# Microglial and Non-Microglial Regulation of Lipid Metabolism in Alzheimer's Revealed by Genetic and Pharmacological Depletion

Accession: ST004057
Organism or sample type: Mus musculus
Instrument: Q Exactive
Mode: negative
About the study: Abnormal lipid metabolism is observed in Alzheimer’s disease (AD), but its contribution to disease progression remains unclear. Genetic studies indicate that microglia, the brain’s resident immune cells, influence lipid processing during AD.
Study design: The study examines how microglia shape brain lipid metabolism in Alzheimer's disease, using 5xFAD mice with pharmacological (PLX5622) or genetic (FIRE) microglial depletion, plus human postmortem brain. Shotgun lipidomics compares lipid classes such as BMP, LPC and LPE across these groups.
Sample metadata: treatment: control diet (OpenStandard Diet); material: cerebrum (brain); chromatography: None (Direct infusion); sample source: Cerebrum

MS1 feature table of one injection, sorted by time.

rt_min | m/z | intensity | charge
1.59 | 710.372 | 2.2e4 | -
1.59 | 984.822 | 1.9e4 | -
1.59 | 573.414 | 1.6e4 | -
1.60 | 843.592 | 3.3e4 | -
1.60 | 598.359 | 3.3e4 | -
1.60 | 781.531 | 3.3e4 | -
1.60 | 721.962 | 3.2e4 | -
1.60 | 705.674 | 3.2e4 | -
1.60 | 758.495 | 3.1e4 | -
1.60 | 941.802 | 3.1e4 | -
1.60 | 583.492 | 3.0e4 | -
1.60 | 861.592 | 2.9e4 | -
1.60 | 571.456 | 2.8e4 | -
1.60 | 555.460 | 2.8e4 | -
1.60 | 613.539 | 2.8e4 | -
1.60 | 585.486 | 2.8e4 | -
1.60 | 835.487 | 2.8e4 | -
1.60 | 876.621 | 2.7e4 | -
1.60 | 613.502 | 2.7e4 | -
1.60 | 785.489 | 2.5e4 | -
1.60 | 819.515 | 2.5e4 | -
1.60 | 796.483 | 2.4e4 | 2
1.60 | 585.507 | 2.4e4 | -
1.60 | 826.567 | 2.3e4 | -
1.60 | 793.499 | 2.3e4 | -
1.60 | 563.333 | 2.2e4 | -
1.60 | 601.360 | 2.2e4 | -
1.60 | 597.435 | 2.2e4 | -
1.60 | 563.502 | 2.2e4 | -
1.60 | 847.641 | 2.1e4 | -
1.60 | 655.549 | 2.1e4 | -
1.60 | 557.419 | 2.0e4 | -
1.60 | 802.956 | 2.0e4 | -
1.60 | 686.519 | 1.9e4 | -
1.60 | 644.384 | 1.8e4 | -
1.61 | 854.495 | 3.3e4 | -
1.61 | 710.970 | 3.3e4 | -
1.61 | 557.308 | 3.2e4 | -
1.61 | 852.572 | 3.1e4 | -
1.61 | 851.524 | 3.0e4 | -
